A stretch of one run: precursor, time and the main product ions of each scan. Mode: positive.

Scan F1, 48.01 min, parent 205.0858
m/z	相対強度 %
150.0140	100
178.0970	50
149.0260	46
119.0030	43
191.1741	41
87.0811	37
187.9340	36
115.0131	34
132.9041	28
122.9450	27
164.0531	24
121.1080	20
132.0361	20
145.9750	17
159.8170	15
88.0170	15
170.1081	14
163.0821	13
137.0110	13
121.9170	13
161.0100	12
142.1200	12
136.0221	10
177.2210	10
56.9790	9
159.1480	8
90.9520	8
147.1070	8

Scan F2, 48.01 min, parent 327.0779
m/z	相対強度 %
239.0350	100
221.0570	77
98.9221	29
225.0890	27
73.0971	12
56.9800	11
102.1190	9
88.0750	8
154.0751	7
83.0880	7
152.8780	6
251.9870	6
230.0761	6
174.7861	6
68.9710	6
227.0541	5
233.9730	5
90.9540	4
90.0730	4
311.0601	4
196.9371	4

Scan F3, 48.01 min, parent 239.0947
m/z	相対強度 %
222.0610	100
91.9930	43
72.9950	43
158.1320	36
103.0280	29
83.1010	28
92.9541	26
91.0070	25
141.9170	25
170.0340	24
195.0300	23
211.9640	22
180.0830	20
57.0390	20
102.1110	20
69.0550	19
55.0431	18
96.9611	18
106.1451	17
198.0630	15
121.0911	15
155.9681	15
107.0650	15
59.0490	15
167.1730	13
123.1611	13
183.1000	11
88.9990	11

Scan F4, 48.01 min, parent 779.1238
m/z	相対強度 %
102.0500	100
513.9060	74
88.0571	67
581.7001	58
718.9750	50
518.6750	44
517.7551	43
549.7480	37
399.7860	36
596.5180	34
356.3311	32
665.4660	30
427.7110	29
386.4231	27
386.9300	27
517.1050	24
526.8060	22
423.9110	22
429.1050	22
494.4000	22
468.9771	22
441.9830	20
544.6381	19
528.9280	19
599.0110	17
546.1160	17
555.8740	17
642.9740	17

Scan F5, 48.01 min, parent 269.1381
m/z	相対強度 %
99.0150	100
99.9450	55
158.1480	47
56.9931	46
54.9370	38
55.9740	21
71.0731	16
88.0540	15
228.0901	14
168.0550	12
242.0670	12
210.0331	11
70.0331	11
103.1200	10
82.9861	10
133.0790	10
81.0600	9
97.1131	7
90.9111	7
57.9680	7
107.0581	7
196.0370	6
193.1100	6
199.9830	6
71.8851	6
224.0931	5
252.1801	5
94.9951	5

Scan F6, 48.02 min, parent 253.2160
m/z	相対強度 %
197.0860	100
98.9840	91
140.9990	75
56.9680	66
179.0950	44
109.1430	40
81.0520	38
69.0550	37
123.0071	31
211.0870	30
169.1460	30
97.0570	28
154.9850	23
85.1160	22
54.9800	21
225.0811	19
164.9130	14
58.9190	12
207.0921	12
119.1160	12
151.0220	11
217.1961	11
104.8820	11
236.2341	11
133.0130	11
209.0320	11
107.1200	10
177.0361	10

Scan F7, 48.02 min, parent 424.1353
m/z	相対強度 %
99.0761	100
353.8200	57
239.2151	18
353.3380	12
87.9471	10
89.0501	8
356.9480	7
351.9830	7
201.8340	7
330.3951	7
382.7770	5
283.1341	5
202.2150	5
352.3630	4
355.7760	4
398.0961	4

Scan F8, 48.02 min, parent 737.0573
m/z	相対強度 %
102.0370	100
468.8081	74
510.8530	61
552.9010	56
658.9660	51
525.8351	36
88.1020	23
426.9400	17
585.0100	16
384.4480	15
619.7550	15
553.4400	14
613.4150	13
426.4860	13
384.9690	12
356.6730	12
467.9881	12
357.1020	11
412.6611	11
482.9370	11
616.9470	11
483.8331	10
538.8890	9
440.9240	9
621.2110	9
382.7300	9
514.7380	9
309.1480	8

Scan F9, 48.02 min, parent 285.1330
m/z	相対強度 %
269.0660	100
56.9300	86
98.9441	58
62.9751	38
95.0330	37
141.9991	37
71.0660	34
123.1321	33
124.9950	31
85.1210	30
88.1210	27
142.9560	25
160.9301	25
54.9460	24
144.0771	24
89.0810	22
121.0730	22
109.0960	20
97.0951	19
134.9770	18
66.9950	17
257.1131	17
173.1761	17
119.0250	17
159.1520	16
137.1450	16
81.0790	16
111.0530	16

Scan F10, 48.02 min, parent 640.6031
m/z	相対強度 %
369.2150	100
605.5130	48
70.9390	27
123.1240	26
109.0470	24
622.3380	22
311.3111	19
339.2471	19
489.1180	17
229.2160	14
516.8450	14
445.0460	14
503.9130	13
429.9430	13
248.0050	13
460.7610	12
135.0880	12
83.9720	12
454.3290	12
525.3330	12
386.3631	11
243.2100	10
384.4010	10
515.7150	9
381.9940	9
227.1790	9
489.5521	9
226.2730	9

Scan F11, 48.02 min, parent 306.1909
m/z	相対強度 %
98.9611	100
88.1010	89
235.9861	15
113.0810	15
72.9130	15
111.0490	10
260.1221	9
109.0730	7
149.1340	7
264.1670	7
219.0521	6
73.9640	6
156.0330	6
189.1360	5
211.9631	5
56.9760	5
173.2210	5
155.1450	5
234.1401	5
121.0710	5
122.9961	4
288.0200	4
174.9600	4
125.0431	4

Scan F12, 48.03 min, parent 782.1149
m/z	相対強度 %
184.0350	100
552.9390	18
585.0200	11
525.9410	7
510.9160	5
468.7470	4

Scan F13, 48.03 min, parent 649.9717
m/z	相対強度 %
549.9460	100
465.8510	69
508.0120	45
522.8231	38
424.0691	26
438.9151	17
601.6171	16
440.1001	15
483.8300	13
481.8560	13
525.8700	12
554.7720	12
381.9400	12
523.3351	11
511.7630	9
439.4881	9
264.3220	9
399.7610	9
589.9860	8
373.1591	8
441.7270	8
285.0240	8
353.9210	8
369.7150	7
424.4951	7
426.0340	7
95.0700	7
480.8330	7

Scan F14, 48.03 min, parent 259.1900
m/z	相対強度 %
122.8610	100
217.0081	99
147.0131	74
101.0380	60
56.9790	56
203.0731	51
104.9841	44
69.0850	44
111.1240	43
175.0761	41
129.1310	39
71.0360	36
54.9840	36
185.1471	34
119.0250	33
107.0000	31
93.0931	29
189.0070	28
121.0941	25
80.9930	24
83.0981	22
149.1090	20
91.1170	20
98.9410	20
213.0491	17
157.0300	17
220.9460	16
161.0931	16

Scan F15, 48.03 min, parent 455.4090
m/z	相対強度 %
231.0610	100
357.6991	61
102.0770	48
166.8890	25
56.9530	22
355.9050	21
70.9711	21
338.2541	18
101.0361	16
413.4881	16
167.1941	15
343.2220	14
437.1900	14
73.0570	14
135.1390	14
189.2001	14
386.0800	14
399.9870	13
413.0530	13
426.8690	12
149.0040	11
121.1530	11
372.0340	11
174.9630	11
98.0031	10
202.1640	9
370.9450	9
409.0770	9

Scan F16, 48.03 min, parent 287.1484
m/z	相対強度 %
98.9850	100
111.0880	77
68.9970	65
269.2020	36
133.0820	35
135.1570	33
175.0910	31
95.0810	29
121.0880	27
123.0360	24
109.0320	24
147.0190	23
160.9241	21
189.0521	20
125.1011	19
56.9150	19
270.9890	18
62.9471	18
83.0770	18
119.1230	17
112.9891	17
187.0730	15
199.0891	14
117.1540	14
156.9701	12
149.0820	12
66.9530	12
85.0140	11

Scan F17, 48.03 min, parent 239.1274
m/z	相対強度 %
239.1250	100
221.1570	68
91.0380	39
73.0251	32
44.9191	17
104.9600	16
57.0040	14
89.1260	12
94.9960	9
133.0230	7
68.9610	7
163.0630	7
81.0110	7
109.0370	6
85.0610	5
83.0241	5
135.0070	5
149.1540	5
67.0310	4
99.0711	4
167.0091	4
71.0971	4
197.0871	4
211.0900	3
165.0710	3
121.0010	3
58.9560	3
93.1060	3

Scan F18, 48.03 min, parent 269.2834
m/z	相対強度 %
99.0891	100
54.9221	33
56.9720	8
68.9700	5
83.1010	5

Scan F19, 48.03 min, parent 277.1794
m/z	相対強度 %
236.1350	100
56.9830	45
58.0810	44
203.1360	26
222.0520	22
135.1441	17
146.0291	17
261.0980	17
259.8990	16
176.0621	16
105.0601	15
160.9230	15
135.8461	12
163.1501	12
190.2131	12
86.9631	12
95.0391	10
179.1640	10
184.9930	9
55.0060	8
88.0270	8
175.0200	8
245.1370	8
188.1350	7
122.0750	7
204.9460	7
189.0280	7
160.1240	7

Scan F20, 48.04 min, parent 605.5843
m/z	相対強度 %
347.4160	100
571.5031	75
95.0620	37
300.2820	36
66.9790	22
70.9600	21
97.0191	19
109.0270	17
299.2600	16
102.0350	16
69.0081	16
237.1810	16
80.9611	15
123.0481	14
135.0271	14
480.3370	13
97.9640	12
542.8920	12
502.6580	11
202.0250	10
120.9380	10
472.8040	10
515.8840	10
285.2810	10
100.9950	9
314.2660	8
155.0550	8
571.9460	8

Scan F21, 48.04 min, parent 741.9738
m/z	相対強度 %
184.0830	100
102.0480	52
535.8890	51
369.3610	39
618.1000	39
451.7860	33
409.8081	28
723.3500	28
551.4620	28
97.0050	26
508.7230	25
453.2760	24
185.0890	23
109.0461	22
509.0550	22
699.2200	21
617.6580	20
467.3361	19
88.1241	19
682.3300	16
513.0060	15
640.4341	15
466.7050	15
553.9350	14
408.7541	14
534.0790	14
452.3840	13
529.7790	13

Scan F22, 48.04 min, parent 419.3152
m/z	相対強度 %
171.0820	100
172.1780	88
150.0361	45
71.0301	39
149.1060	27
56.9710	12
57.9111	11
163.0791	10
88.0901	9
88.9600	9
86.0180	8
81.0890	8
151.1470	8
66.9180	7
182.0390	7
331.3170	7
221.0120	6
161.1230	5
351.7071	5
201.9940	4
406.0750	4
207.2100	4
114.9150	4

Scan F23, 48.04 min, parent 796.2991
m/z	相対強度 %
184.0611	100
552.9460	60
584.8931	31
525.8751	20
510.8070	17
468.9140	15
523.4310	11
102.9091	7
426.6820	6
527.0790	4
551.6520	4

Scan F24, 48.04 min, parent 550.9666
m/z	相対強度 %
382.7231	100
424.7371	63
239.0871	49
221.1350	40
240.0720	40
466.9001	34
354.7791	32
222.1021	22
296.0850	22
370.2180	21
225.0440	19
226.0440	18
300.0830	16
299.0410	14
295.0150	14
148.9640	13
508.8971	11
167.0460	9
495.1740	8
355.9670	6
439.0641	6
369.2410	6
72.9321	5
282.0201	5
226.9411	5
168.0650	4

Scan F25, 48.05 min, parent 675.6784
m/z	相対強度 %
369.3640	100
552.0320	77
425.8770	58
509.8260	47
467.8410	46
384.0230	24
525.0690	22
184.0310	22
398.7550	22
355.8360	19
482.8790	18
440.8200	16
524.7480	15
583.9871	15
399.8310	14
161.0330	12
147.0930	11
135.0770	9
441.6860	9
439.8100	7
510.8920	7
111.1291	7
556.7911	7
95.0151	6
109.1120	6
259.1450	6
466.9410	6
496.8470	6

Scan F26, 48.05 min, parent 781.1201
m/z	相対強度 %
551.9910	100
583.9540	47
183.9711	36
524.8900	30
587.9600	26
467.8421	19
722.6201	16
551.0800	15
598.5520	13
383.8571	13
147.0810	11
202.2271	10
515.1210	9
483.7480	9
516.0760	8
509.9130	7
337.1710	7
628.7270	6
566.1430	6
541.8260	6
583.4950	6
523.4010	6
587.2780	6
441.1260	6
212.1710	5
386.0820	5
524.4031	5
546.8541	5

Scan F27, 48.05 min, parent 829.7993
m/z	相対強度 %
570.5820	100
523.5840	37
184.1080	18
95.0910	4
299.2300	4

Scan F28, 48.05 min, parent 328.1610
m/z	相対強度 %
239.0630	100
221.0660	85
224.9980	26
98.9740	22
238.2930	9
73.0230	9
234.0301	9
154.0840	6
56.9280	6
111.0730	6
101.9261	4

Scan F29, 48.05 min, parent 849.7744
m/z	相対強度 %
576.5930	100
550.4891	76
578.6750	73
575.6510	56
552.5430	36
551.4510	33
549.4920	31
97.1250	25
184.2201	22
95.0300	21
604.5670	19
109.0950	17
576.2070	15
577.6780	14
123.0410	12
80.9601	9
603.5450	9
550.8530	9
578.1510	8
579.3740	8
796.8201	7
666.7850	7
111.0540	7
647.4100	7
127.0640	7
135.1380	6
82.9681	6
524.9900	6

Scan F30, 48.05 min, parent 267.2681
m/z	相対強度 %
56.9691	100
249.2400	29
109.1150	27
98.9921	26
97.0780	23
149.0410	21
123.0311	19
68.9540	19
80.9650	18
111.1470	17
132.9880	15
70.9980	14
165.0301	14
137.1441	14
189.2031	14
54.9791	13
147.0551	13
154.9921	11
150.9071	10
163.2090	10
85.0780	10
101.0080	10
121.0691	9
209.0911	9
180.9240	9
124.9620	9
135.0291	8
107.0370	7

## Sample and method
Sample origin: Homo sapiens
Acquired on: Orbitrap Eclipse
Preparation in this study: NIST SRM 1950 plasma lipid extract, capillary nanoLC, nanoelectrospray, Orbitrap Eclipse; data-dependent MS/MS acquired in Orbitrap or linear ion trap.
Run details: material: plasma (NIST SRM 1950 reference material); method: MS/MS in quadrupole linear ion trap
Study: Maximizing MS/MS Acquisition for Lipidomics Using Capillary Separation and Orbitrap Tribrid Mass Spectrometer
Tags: lipidomics, nanoLC, tribrid instrument
Accession: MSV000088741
